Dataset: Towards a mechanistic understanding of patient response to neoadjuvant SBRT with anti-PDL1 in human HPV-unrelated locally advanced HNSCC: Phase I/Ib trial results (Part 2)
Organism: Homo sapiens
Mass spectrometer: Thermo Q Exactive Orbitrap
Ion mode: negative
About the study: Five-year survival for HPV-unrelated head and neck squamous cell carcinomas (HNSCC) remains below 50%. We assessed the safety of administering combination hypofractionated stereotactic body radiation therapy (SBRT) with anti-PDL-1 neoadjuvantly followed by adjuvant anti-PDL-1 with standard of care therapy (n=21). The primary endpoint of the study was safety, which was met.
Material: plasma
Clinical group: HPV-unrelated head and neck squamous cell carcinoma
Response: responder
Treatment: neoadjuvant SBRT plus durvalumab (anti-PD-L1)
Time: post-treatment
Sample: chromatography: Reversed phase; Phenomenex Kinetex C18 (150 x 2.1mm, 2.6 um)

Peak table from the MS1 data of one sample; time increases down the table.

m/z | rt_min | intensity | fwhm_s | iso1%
176.020 | 3.69 | 7.7e4 | 8 | -
187.073 | 3.69 | 7.6e4 | 44 | -
240.064 | 3.69 | 7.4e4 | 44 | -
200.021 | 3.69 | 7.4e4 | 12 | -
173.057 | 3.69 | 7.3e4 | 44 | -
208.037 | 3.69 | 7.2e4 | 40 | -
251.068 | 3.69 | 7.1e4 | 2 | -
201.041 | 3.69 | 7.1e4 | 7 | -
219.042 | 3.69 | 7.1e4 | 10 | -
199.062 | 3.69 | 6.9e4 | 47 | -
264.100 | 3.69 | 6.9e4 | 20 | -
194.034 | 3.69 | 6.5e4 | 32 | -
226.073 | 3.69 | 6.4e4 | 33 | -
246.053 | 3.69 | 6.3e4 | 3 | -
212.068 | 3.69 | 6.2e4 | 40 | -
264.064 | 3.69 | 6.0e4 | 12 | -
222.041 | 3.69 | 6.0e4 | 40 | -
209.021 | 3.69 | 5.9e4 | 31 | -
197.034 | 3.69 | 5.7e4 | 44 | -
262.084 | 3.69 | 5.7e4 | 32 | -
140.012 | 3.69 | 5.5e4 | 12 | -
228.052 | 3.69 | 5.4e4 | 32 | -
210.065 | 3.69 | 5.3e4 | 12 | -
185.021 | 3.69 | 5.2e4 | 44 | -
250.048 | 3.69 | 5.1e4 | 44 | -
247.048 | 3.69 | 4.9e4 | 2 | -
198.053 | 3.69 | 4.7e4 | 8 | -
222.078 | 3.69 | 4.6e4 | 34 | -
213.041 | 3.69 | 4.6e4 | 26 | -
243.063 | 3.69 | 4.4e4 | 45 | -
224.032 | 3.69 | 4.4e4 | 32 | -
263.080 | 3.69 | 4.3e4 | 35 | -
203.057 | 3.69 | 4.3e4 | 44 | -
127.016 | 3.69 | 4.3e4 | 15 | -
277.095 | 3.69 | 4.3e4 | 6 | -
195.054 | 3.69 | 4.1e4 | 34 | -
211.062 | 3.69 | 4.1e4 | 31 | -
227.032 | 3.69 | 4.0e4 | 44 | -
217.047 | 3.69 | 4.0e4 | 5 | -
192.052 | 3.69 | 3.9e4 | 28 | -
194.021 | 3.69 | 3.8e4 | 9 | -
275.080 | 3.69 | 3.8e4 | 32 | -
255.063 | 3.69 | 3.8e4 | 6 | -
231.063 | 3.69 | 3.7e4 | 8 | -
235.037 | 3.69 | 3.6e4 | 6 | -
251.080 | 3.69 | 3.6e4 | 4 | -
228.063 | 3.69 | 3.5e4 | 13 | -
268.059 | 3.69 | 3.5e4 | 5 | -
236.057 | 3.69 | 3.4e4 | 4 | -
135.055 | 3.69 | 3.4e4 | 54 | -
162.053 | 3.69 | 3.3e4 | 13 | -
99.990 | 3.69 | 3.3e4 | 4 | -
289.095 | 3.69 | 3.2e4 | 8 | -
193.051 | 3.69 | 3.2e4 | 16 | -
276.100 | 3.69 | 3.1e4 | 24 | -
279.111 | 3.69 | 3.1e4 | 8 | -
124.026 | 3.69 | 3.0e4 | 7 | -
162.017 | 3.69 | 2.9e4 | 12 | -
192.015 | 3.69 | 2.9e4 | 3 | -
236.032 | 3.69 | 2.7e4 | 4 | -
214.048 | 3.69 | 2.6e4 | 3 | -
134.011 | 3.69 | 2.6e4 | 2 | -
291.075 | 3.69 | 2.6e4 | 2 | -
199.081 | 3.69 | 2.5e4 | 9 | -
106.027 | 3.69 | 5.0e4 | 10 | -
137.009 | 3.69 | 3.0e4 | 25 | -
127.016 | 3.70 | 2.7e4 | 2 | -
613.559 | 3.72 | 5.9e4 | 4 | 54
319.241 | 3.72 | 5.3e4 | 3 | -
445.371 | 3.72 | 4.4e4 | 3 | -
172.070 | 3.72 | 4.1e4 | 3 | -
187.081 | 3.72 | 3.6e4 | 46 | -
268.095 | 3.73 | 3.1e4 | 3 | -
379.252 | 3.74 | 1.5e5 | 3 | 22
329.269 | 3.74 | 1.0e5 | 3 | -
519.390 | 3.77 | 1.7e5 | 2 | -
88.003 | 3.77 | 1.7e5 | 3 | -
351.203 | 3.77 | 1.1e5 | 2 | -
646.334 | 3.77 | 1.0e5 | 2 | -
504.308 | 3.77 | 8.5e4 | 2 | -
116.034 | 3.77 | 6.6e4 | 2 | -
636.262 | 3.77 | 5.2e4 | 3 | -
365.218 | 3.77 | 4.9e4 | 4 | -
182.031 | 3.77 | 4.8e4 | 2 | -
792.531 | 3.77 | 4.1e4 | 4 | -
305.198 | 3.77 | 4.1e4 | 3 | -
480.310 | 3.77 | 3.4e4 | 3 | -
449.294 | 3.77 | 3.4e4 | 1 | -
842.591 | 3.77 | 1.6e5 | 2 | 44
868.607 | 3.77 | 1.5e5 | 2 | 51
804.576 | 3.77 | 1.3e5 | 2 | 40
221.121 | 3.77 | 1.1e5 | 15 | -
79.029 | 3.77 | 1.0e5 | 20 | -
747.566 | 3.77 | 1.0e5 | 3 | 46
660.350 | 3.77 | 1.0e5 | 2 | -
830.592 | 3.77 | 9.5e4 | 2 | 49
826.561 | 3.77 | 9.4e4 | 2 | 59
134.046 | 3.77 | 9.3e4 | 2 | -
285.083 | 3.77 | 8.7e4 | 3 | -
552.331 | 3.77 | 8.4e4 | 2 | -
759.566 | 3.77 | 7.4e4 | 2 | 44
871.690 | 3.77 | 7.1e4 | 2 | 64
137.034 | 3.77 | 7.1e4 | 2 | -
602.347 | 3.77 | 6.6e4 | 2 | -
828.576 | 3.77 | 6.0e4 | 2 | 52
128.958 | 3.77 | 5.8e4 | 1 | -
452.278 | 3.77 | 5.8e4 | 2 | -
885.550 | 3.77 | 5.7e4 | 2 | 51
478.294 | 3.77 | 5.7e4 | 2 | -
869.675 | 3.77 | 5.3e4 | 2 | -
341.999 | 3.77 | 5.3e4 | 3 | -
866.592 | 3.77 | 5.0e4 | 2 | 60
526.315 | 3.77 | 5.0e4 | 4 | -
854.591 | 3.77 | 4.9e4 | 3 | 62
476.278 | 3.77 | 4.8e4 | 2 | -
766.540 | 3.77 | 4.6e4 | 3 | 39
789.612 | 3.77 | 4.5e4 | 3 | -
787.597 | 3.77 | 4.2e4 | 2 | -
843.658 | 3.77 | 3.9e4 | 2 | -
864.576 | 3.77 | 3.9e4 | 3 | -
275.054 | 3.77 | 3.8e4 | 4 | -
857.675 | 3.77 | 3.8e4 | 2 | -
540.367 | 3.77 | 3.5e4 | 2 | -
814.561 | 3.77 | 3.5e4 | 2 | -
102.018 | 3.77 | 3.4e4 | 3 | -
588.331 | 3.77 | 3.2e4 | 2 | -
733.550 | 3.77 | 3.0e4 | 2 | -
775.597 | 3.77 | 2.9e4 | 2 | -
538.315 | 3.77 | 2.9e4 | 2 | -
742.538 | 3.77 | 2.7e4 | 2 | -
145.031 | 3.77 | 2.7e4 | 7 | -
745.551 | 3.77 | 2.7e4 | 3 | -
500.279 | 3.77 | 2.6e4 | 2 | -
750.545 | 3.77 | 2.6e4 | 2 | -
130.943 | 3.77 | 2.5e4 | 1 | -
219.088 | 3.77 | 2.5e4 | 3 | -
566.382 | 3.77 | 2.3e4 | 1 | -
861.550 | 3.77 | 2.2e4 | 2 | -
221.081 | 3.77 | 2.0e4 | 3 | -
229.108 | 3.77 | 1.8e4 | 2 | -
217.002 | 3.78 | 1.5e5 | 2 | -
163.061 | 3.78 | 1.5e5 | 2 | -
100.003 | 3.78 | 1.5e5 | 2 | -
234.975 | 3.78 | 1.4e5 | 1 | -
142.974 | 3.78 | 1.4e5 | 2 | -
144.922 | 3.78 | 1.3e5 | 1 | -
165.018 | 3.78 | 1.1e5 | 3 | -
138.066 | 3.78 | 1.1e5 | 3 | -
201.025 | 3.78 | 1.1e5 | 2 | -
160.910 | 3.78 | 1.1e5 | 2 | -
211.921 | 3.78 | 1.1e5 | 3 | -
131.070 | 3.78 | 8.9e4 | 3 | -
201.112 | 3.78 | 8.7e4 | 2 | -
215.104 | 3.78 | 8.7e4 | 2 | -
123.901 | 3.78 | 8.7e4 | 3 | -
235.973 | 3.78 | 8.6e4 | 2 | -
208.934 | 3.78 | 8.2e4 | 1 | -
115.002 | 3.78 | 8.1e4 | 2 | -
192.911 | 3.78 | 7.9e4 | 1 | -
156.944 | 3.78 | 7.4e4 | 2 | -
295.807 | 3.78 | 6.9e4 | 2 | -
112.987 | 3.78 | 6.7e4 | 1 | -
84.008 | 3.78 | 6.1e4 | 2 | -
202.987 | 3.78 | 6.0e4 | 2 | -
149.082 | 3.78 | 5.9e4 | 2 | -
236.971 | 3.78 | 5.8e4 | 2 | -
142.980 | 3.78 | 5.7e4 | 1 | -
99.924 | 3.78 | 5.4e4 | 4 | -
248.973 | 3.78 | 5.0e4 | 1 | -
205.072 | 3.78 | 5.0e4 | 2 | -
135.970 | 3.78 | 5.0e4 | 2 | -
227.201 | 3.78 | 4.3e4 | 11 | -
281.249 | 3.78 | 4.3e4 | 7 | -
204.088 | 3.78 | 3.8e4 | 3 | -
125.899 | 3.78 | 3.7e4 | 1 | -
187.009 | 3.78 | 3.6e4 | 2 | -
140.045 | 3.78 | 3.4e4 | 3 | -
215.092 | 3.78 | 3.2e4 | 3 | -
218.104 | 3.78 | 2.8e4 | 1 | -
199.097 | 3.78 | 2.7e4 | 6 | -
202.109 | 3.78 | 2.4e4 | 1 | -
231.087 | 3.78 | 2.4e4 | 4 | -
279.233 | 3.78 | 2.2e4 | 2 | -
512.299 | 3.78 | 2.2e4 | 2 | -
299.803 | 3.78 | 2.1e4 | 3 | -
243.124 | 3.78 | 1.9e4 | 2 | -
288.998 | 3.78 | 1.9e4 | 2 | -
161.082 | 3.79 | 1.5e5 | 2 | -
186.078 | 3.79 | 1.5e5 | 2 | -
148.062 | 3.79 | 1.5e5 | 2 | -
135.894 | 3.79 | 1.4e5 | 3 | -
150.066 | 3.79 | 1.2e5 | 3 | -
241.144 | 3.79 | 1.2e5 | 2 | -
213.089 | 3.79 | 1.0e5 | 2 | -
174.953 | 3.79 | 9.5e4 | 3 | -
162.077 | 3.79 | 9.5e4 | 3 | -
200.093 | 3.79 | 9.4e4 | 2 | -
96.055 | 3.79 | 9.0e4 | 2 | -
177.077 | 3.79 | 8.4e4 | 2 | -
165.077 | 3.79 | 7.3e4 | 2 | -
162.066 | 3.79 | 7.3e4 | 3 | -
133.039 | 3.79 | 6.8e4 | 2 | -
201.089 | 3.79 | 6.5e4 | 2 | -
210.930 | 3.79 | 6.3e4 | 2 | -
189.077 | 3.79 | 6.3e4 | 3 | -
188.093 | 3.79 | 6.2e4 | 2 | -
253.809 | 3.79 | 6.2e4 | 3 | -
185.082 | 3.79 | 6.2e4 | 3 | -
132.899 | 3.79 | 6.1e4 | 3 | -
215.128 | 3.79 | 6.1e4 | 2 | -
554.347 | 3.79 | 5.8e4 | 4 | 30
229.144 | 3.79 | 5.7e4 | 2 | -
160.062 | 3.79 | 5.7e4 | 2 | -
240.100 | 3.79 | 4.4e4 | 3 | -
203.092 | 3.79 | 4.3e4 | 3 | -
216.089 | 3.79 | 4.2e4 | 3 | -
201.076 | 3.79 | 4.0e4 | 3 | -
145.061 | 3.79 | 4.0e4 | 4 | -
315.181 | 3.79 | 3.9e4 | 2 | -
191.093 | 3.79 | 3.6e4 | 2 | -
214.109 | 3.79 | 3.4e4 | 2 | -
241.120 | 3.79 | 3.2e4 | 1 | -
232.924 | 3.79 | 3.1e4 | 3 | -
88.039 | 3.79 | 3.0e4 | 4 | -
175.098 | 3.79 | 3.0e4 | 4 | -
176.093 | 3.79 | 3.0e4 | 2 | -
164.082 | 3.79 | 3.0e4 | 4 | -
268.132 | 3.79 | 2.7e4 | 1 | -
193.072 | 3.79 | 2.7e4 | 1 | -
231.123 | 3.79 | 2.6e4 | 7 | -
228.089 | 3.79 | 2.5e4 | 1 | -
234.920 | 3.79 | 2.4e4 | 4 | -
169.086 | 3.79 | 2.2e4 | 9 | -
217.108 | 3.79 | 2.2e4 | 8 | -
290.903 | 3.79 | 2.1e4 | 8 | -
183.102 | 3.79 | 1.9e4 | 2 | -
146.071 | 3.79 | 1.4e5 | 3 | -
134.071 | 3.79 | 1.4e5 | 2 | -
108.055 | 3.79 | 1.4e5 | 3 | -
73.028 | 3.79 | 1.3e5 | 14 | -
243.160 | 3.79 | 1.3e5 | 2 | -
144.056 | 3.79 | 1.3e5 | 3 | -
172.062 | 3.79 | 1.2e5 | 2 | -
171.102 | 3.79 | 1.2e5 | 6 | -
173.117 | 3.79 | 1.1e5 | 4 | -
240.160 | 3.79 | 9.2e4 | 2 | -
175.062 | 3.79 | 9.2e4 | 2 | -
225.089 | 3.79 | 8.8e4 | 2 | -
119.060 | 3.79 | 7.7e4 | 24 | -
81.044 | 3.79 | 7.3e4 | 3 | -
131.035 | 3.79 | 7.0e4 | 2 | -
185.117 | 3.79 | 5.7e4 | 3 | -
180.940 | 3.79 | 5.2e4 | 2 | -
202.073 | 3.79 | 5.2e4 | 2 | -
158.071 | 3.79 | 5.0e4 | 2 | -
257.176 | 3.79 | 4.9e4 | 2 | -
558.333 | 3.79 | 4.6e4 | 6 | -
156.056 | 3.79 | 4.5e4 | 3 | -
145.086 | 3.79 | 4.3e4 | 5 | -
93.044 | 3.79 | 3.8e4 | 4 | -
269.176 | 3.79 | 3.7e4 | 2 | -
351.997 | 3.79 | 3.3e4 | 4 | -
273.171 | 3.79 | 3.2e4 | 3 | -
180.077 | 3.79 | 2.9e4 | 3 | -
203.128 | 3.79 | 2.8e4 | 6 | -
192.077 | 3.79 | 2.8e4 | 1 | -
189.112 | 3.79 | 2.8e4 | 6 | -
122.071 | 3.79 | 2.5e4 | 4 | -
259.155 | 3.79 | 2.5e4 | 5 | -
228.160 | 3.79 | 2.4e4 | 4 | -
226.109 | 3.79 | 2.4e4 | 1 | -
287.186 | 3.79 | 2.1e4 | 4 | -
257.139 | 3.79 | 2.0e4 | 6 | -
283.191 | 3.80 | 1.1e5 | 2 | -
130.086 | 3.80 | 4.1e4 | 6 | -
293.176 | 3.80 | 3.5e4 | 2 | -
199.133 | 3.80 | 3.4e4 | 2 | -
285.207 | 3.80 | 3.4e4 | 2 | -
213.185 | 3.80 | 1.8e4 | 9 | -
138.969 | 3.80 | 1.8e4 | 2 | -
347.003 | 3.81 | 1.7e5 | 11 | -
187.133 | 3.81 | 1.2e5 | 4 | -
154.946 | 3.81 | 1.1e5 | 7 | -
282.207 | 3.81 | 1.0e5 | 2 | -
156.996 | 3.81 | 6.3e4 | 4 | -
348.997 | 3.81 | 5.4e4 | 11 | -
215.165 | 3.81 | 3.4e4 | 4 | -
156.000 | 3.81 | 3.2e4 | 10 | -
213.149 | 3.81 | 3.0e4 | 2 | -
329.288 | 3.81 | 2.5e4 | 2 | -
112.936 | 3.81 | 1.7e4 | 4 | -
540.331 | 3.81 | 8.1e4 | 4 | 26
172.997 | 3.81 | 5.9e4 | 5 | -
201.149 | 3.81 | 5.1e4 | 5 | -
217.144 | 3.81 | 2.9e4 | 6 | -
98.954 | 3.81 | 2.8e4 | 5 | -
640.292 | 3.81 | 2.3e4 | 5 | -
245.175 | 3.81 | 2.1e4 | 6 | -
241.217 | 3.81 | 1.8e4 | 13 | -
162.887 | 3.81 | 1.7e4 | 2 | -
313.238 | 3.81 | 1.6e4 | 3 | -
350.210 | 3.81 | 1.4e4 | 2 | -
196.885 | 3.82 | 4.0e4 | 5 | -
164.888 | 3.82 | 2.5e4 | 5 | -
227.165 | 3.82 | 2.0e4 | 3 | -
118.941 | 3.82 | 1.6e4 | 6 | -
236.916 | 3.83 | 8.2e4 | 5 | -
376.226 | 3.83 | 4.5e4 | 5 | -
231.160 | 3.83 | 3.8e4 | 6 | -
204.903 | 3.83 | 3.4e4 | 22 | -
269.212 | 3.83 | 2.7e4 | 6 | -
202.902 | 3.83 | 2.6e4 | 19 | -
158.126 | 3.83 | 2.1e4 | 26 | -
97.974 | 3.83 | 1.9e4 | 2 | -
167.019 | 3.83 | 1.7e4 | 9 | -
542.310 | 3.83 | 1.7e4 | 4 | -
161.889 | 3.83 | 1.6e4 | 4 | -
253.217 | 3.83 | 1.5e4 | 9 | -
176.948 | 3.83 | 1.5e5 | 5 | -
229.180 | 3.83 | 2.5e4 | 4 | -
437.267 | 3.83 | 2.3e4 | 5 | -
173.496 | 3.83 | 1.6e4 | 14 | -
206.905 | 3.83 | 1.5e4 | 21 | -
283.994 | 3.83 | 1.4e4 | 3 | -
286.992 | 3.83 | 1.3e4 | 6 | -
237.915 | 3.83 | 1.3e4 | 3 | -
164.071 | 3.83 | 1.2e4 | 3 | -
171.138 | 3.84 | 1.0e5 | 5 | -
164.010 | 3.84 | 9.5e4 | 11 | -
238.911 | 3.84 | 8.3e4 | 5 | -
271.228 | 3.84 | 5.5e4 | 5 | -
593.479 | 3.84 | 5.2e4 | 7 | 43
243.196 | 3.84 | 2.9e4 | 4 | -
259.191 | 3.84 | 1.8e4 | 6 | -
307.958 | 3.84 | 1.6e4 | 7 | -
244.931 | 3.84 | 1.0e4 | 6 | -
76.969 | 3.85 | 1.4e5 | 19 | -
580.326 | 3.85 | 1.2e5 | 5 | 32
199.896 | 3.85 | 6.8e4 | 3 | -
274.879 | 3.85 | 5.5e4 | 3 | -
199.170 | 3.85 | 3.6e4 | 15 | -
604.362 | 3.85 | 3.2e4 | 5 | 37
299.044 | 3.85 | 2.8e4 | 10 | -
240.076 | 3.85 | 2.6e4 | 11 | -
287.223 | 3.85 | 2.2e4 | 5 | -
352.856 | 3.85 | 1.9e4 | 5 | -
354.852 | 3.85 | 1.8e4 | 9 | -
93.000 | 3.85 | 1.8e4 | 12 | -
99.970 | 3.85 | 1.7e4 | 7 | -
820.568 | 3.85 | 1.6e4 | 5 | -
273.207 | 3.85 | 1.6e4 | 5 | -
763.560 | 3.85 | 1.5e4 | 5 | -
297.243 | 3.85 | 1.4e4 | 5 | -
114.979 | 3.85 | 1.1e4 | 3 | -
378.241 | 3.85 | 1.7e5 | 5 | 17
329.030 | 3.85 | 1.5e5 | 13 | -
200.892 | 3.85 | 1.0e5 | 5 | -
299.099 | 3.85 | 1.0e5 | 13 | -
178.944 | 3.85 | 1.0e5 | 6 | -
278.870 | 3.85 | 4.8e4 | 3 | -
277.874 | 3.85 | 3.5e4 | 6 | -
818.553 | 3.85 | 3.1e4 | 6 | 53
240.907 | 3.85 | 2.5e4 | 5 | -
201.904 | 3.85 | 2.4e4 | 12 | -
138.018 | 3.85 | 2.1e4 | 10 | -
112.987 | 3.85 | 2.0e4 | 7 | -
433.236 | 3.85 | 1.9e4 | 5 | -
158.992 | 3.85 | 1.9e4 | 7 | -
380.257 | 3.85 | 1.8e4 | 8 | -
203.904 | 3.85 | 1.7e4 | 10 | -
229.108 | 3.85 | 1.4e4 | 5 | -
137.995 | 3.85 | 1.2e4 | 5 | -
169.061 | 3.85 | 1.2e4 | 2 | -
136.039 | 3.85 | 1.0e4 | 3 | -
185.154 | 3.86 | 2.8e4 | 24 | -
606.341 | 3.86 | 1.9e4 | 6 | -
573.452 | 3.86 | 1.6e4 | 7 | -
346.055 | 3.86 | 1.5e4 | 16 | -
590.346 | 3.86 | 1.5e4 | 6 | -
200.903 | 3.86 | 1.4e4 | 6 | -
262.819 | 3.86 | 9.5e3 | 9 | -
240.870 | 3.88 | 1.0e5 | 21 | -
66.009 | 3.88 | 1.5e4 | 4 | -
191.056 | 3.88 | 1.1e4 | 2 | -
256.846 | 3.88 | 1.1e4 | 15 | -
595.494 | 3.88 | 1.8e4 | 4 | -
310.855 | 3.88 | 1.5e4 | 10 | -
201.892 | 3.88 | 1.5e4 | 5 | -
330.034 | 3.88 | 1.4e4 | 16 | -
95.984 | 3.88 | 7.9e3 | 2 | -
114.935 | 3.89 | 1.2e5 | 8 | -
493.390 | 3.89 | 1.7e4 | 3 | -
144.044 | 3.89 | 1.5e4 | 18 | -
215.067 | 3.89 | 1.2e4 | 14 | -
111.007 | 3.90 | 6.3e4 | 11 | -
129.018 | 3.90 | 3.3e4 | 11 | -
176.935 | 3.90 | 2.1e4 | 8 | -
299.958 | 3.90 | 1.3e4 | 9 | -
194.946 | 3.90 | 1.1e4 | 3 | -
152.082 | 3.90 | 9.9e3 | 3 | -
